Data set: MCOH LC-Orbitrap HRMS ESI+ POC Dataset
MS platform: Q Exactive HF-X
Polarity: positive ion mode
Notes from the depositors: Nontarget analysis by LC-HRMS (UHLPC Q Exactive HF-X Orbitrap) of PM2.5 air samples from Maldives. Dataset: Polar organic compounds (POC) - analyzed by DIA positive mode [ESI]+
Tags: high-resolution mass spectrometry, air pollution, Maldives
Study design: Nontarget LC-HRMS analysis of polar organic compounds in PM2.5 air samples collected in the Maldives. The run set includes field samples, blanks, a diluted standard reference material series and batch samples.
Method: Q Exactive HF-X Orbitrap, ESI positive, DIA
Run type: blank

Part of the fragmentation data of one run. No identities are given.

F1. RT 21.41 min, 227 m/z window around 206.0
53.0390|6 55.0546|23 57.0703|6 59.0495|7 62.9820|26 65.0388|7 67.0545|6 78.9993|34 79.0592|7 83.0932|10 91.0596|8 95.0536|12 98.9877|15 100.1156|100 101.1179|6 107.0505|17 149.0236|5 181.0861|6

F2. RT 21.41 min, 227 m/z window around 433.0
55.0546|100 57.0702|16 81.0774|9 82.0727|12 83.0568|11 83.0932|33 98.9877|36 100.0793|12 100.1156|91 107.0506|38 111.0443|16 149.0600|17 167.0706|12 182.1543|19 210.1492|23 227.1757|9 343.3073|10 419.3525|9

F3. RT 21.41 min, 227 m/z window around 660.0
55.0546|21 57.0703|18 67.0545|10 69.0701|14 81.0774|13 83.0932|25 95.0900|16 100.1156|100 107.0505|16 111.0443|13 128.0708|12 128.9537|9 182.1543|50 209.1652|21 210.1492|33 237.0796|11 553.4600|17 591.4984|10

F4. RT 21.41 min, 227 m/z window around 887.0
73.0469|6 91.0627|3 149.0451|3 167.0556|3 181.0713|3 223.0639|3 225.0432|4 237.0795|100 238.0799|19 239.0769|10 239.0953|2 285.0099|2 299.0620|4 311.0983|3 832.2414|3 833.2420|2

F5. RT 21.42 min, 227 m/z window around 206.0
53.0390|6 55.0546|18 57.0703|6 59.0495|7 62.9820|25 65.0389|6 78.9993|32 79.0592|6 83.0932|9 91.0596|7 95.0536|11 98.9877|14 100.1156|100 101.1179|7 107.0506|15 111.0207|6 149.0236|6 181.0861|6

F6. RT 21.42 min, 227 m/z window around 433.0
55.0546|100 57.0702|14 67.0545|8 81.0774|9 82.0727|13 83.0568|11 83.0932|32 98.9877|35 100.0793|10 100.1156|91 107.0505|32 111.0442|15 149.0600|13 167.0705|9 182.1543|18 210.1492|20 227.1757|9 343.3073|8

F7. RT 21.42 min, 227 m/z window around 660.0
55.0546|21 57.0702|19 67.0545|10 69.0701|15 81.0774|14 83.0932|23 95.0900|15 100.1156|100 107.0505|17 111.0442|12 128.0708|11 128.9537|9 182.1543|50 209.1652|20 210.1492|32 237.0796|11 553.4600|17 591.4982|10

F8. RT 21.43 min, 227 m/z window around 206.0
53.0390|6 55.0546|19 57.0702|6 59.0495|7 62.9820|24 65.0388|5 78.9993|33 79.0592|7 83.0932|9 91.0596|7 95.0536|12 98.9877|15 100.1156|100 101.1179|7 107.0505|16 111.0207|5 149.0236|5 149.0600|6

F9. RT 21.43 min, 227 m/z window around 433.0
55.0546|100 57.0702|15 62.9820|9 81.0774|9 82.0727|13 83.0568|11 83.0932|30 98.9877|37 100.0792|11 100.1156|84 107.0505|32 111.0442|14 149.0600|15 167.0706|12 182.1543|17 210.1492|21 227.1757|11 343.3070|9

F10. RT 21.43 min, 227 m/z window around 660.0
55.0546|21 57.0702|19 67.0545|10 69.0701|15 71.0857|9 81.0774|14 83.0932|22 95.0900|15 100.1156|100 107.0505|16 111.0442|12 128.0708|12 128.9537|9 182.1543|49 209.1652|21 210.1492|33 237.0796|11 553.4599|16

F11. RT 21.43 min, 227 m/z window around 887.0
73.0469|7 91.0627|4 149.0451|3 167.0556|4 181.0713|3 223.0640|3 225.0432|4 237.0795|100 238.0799|19 239.0768|10 239.0953|3 285.0099|2 299.0620|5 311.0983|3 832.2415|3 833.2420|2

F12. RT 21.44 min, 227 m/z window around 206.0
53.0390|7 55.0546|21 57.0703|6 59.0495|7 62.9820|25 65.0388|6 78.9993|33 79.0592|7 83.0932|10 91.0596|8 95.0536|11 98.9877|15 100.1156|100 101.1179|6 107.0505|17 149.0236|5 149.0599|5 181.0862|5
